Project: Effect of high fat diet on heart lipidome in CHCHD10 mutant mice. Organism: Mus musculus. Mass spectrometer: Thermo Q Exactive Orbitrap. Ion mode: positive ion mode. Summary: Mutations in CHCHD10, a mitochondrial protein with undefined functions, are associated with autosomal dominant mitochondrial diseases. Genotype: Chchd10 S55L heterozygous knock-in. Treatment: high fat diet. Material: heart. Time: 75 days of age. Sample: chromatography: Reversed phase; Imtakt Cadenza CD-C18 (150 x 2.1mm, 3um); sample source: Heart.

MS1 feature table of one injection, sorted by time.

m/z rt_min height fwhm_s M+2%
677.4600 6.33 3.2e5 9 -
997.6207 6.35 2.0e6 6 19
975.6388 6.35 1.9e6 6 19
982.6824 6.35 1.9e6 7 13
1004.6641 6.35 1.8e6 7 18
530.3469 6.35 1.3e6 8 -
286.3097 6.35 1.1e6 10 -
414.3569 6.35 7.4e5 7 -
730.5286 6.35 6.1e5 6 -
1019.6028 6.35 5.5e5 5 -
876.7988 6.35 5.4e5 8 -
355.2404 6.35 5.4e5 7 -
806.5673 6.35 4.9e5 9 -
629.3148 6.35 4.1e5 8 -
636.4215 6.35 3.9e5 8 -
783.5711 6.35 3.0e5 10 -
482.3232 6.35 2.8e5 6 -
907.5765 6.37 2.7e6 6 14
436.2811 6.37 1.6e6 8 -
313.2729 6.37 1.5e6 8 -
492.2482 6.37 1.5e6 9 -
507.2856 6.37 7.3e5 7 -
951.5400 6.37 7.1e5 6 -
463.1301 6.37 6.0e5 7 31
971.6053 6.37 5.8e5 8 -
598.3855 6.37 5.7e5 7 -
949.6229 6.37 5.7e5 7 -
371.1007 6.37 4.4e5 7 -
667.3741 6.37 4.0e5 6 -
341.3044 6.37 3.7e5 7 -
480.1570 6.37 3.6e5 7 -
558.3175 6.37 3.5e5 6 -
794.5616 6.37 3.3e5 3 -
929.5580 6.39 1.6e6 6 -
485.3041 6.39 4.7e5 7 -
800.5717 6.39 3.3e5 8 -
445.1198 6.39 3.1e5 8 -
496.3981 6.41 3.7e6 12 7
498.2557 6.41 1.5e6 8 -
512.4150 6.41 1.0e6 12 -
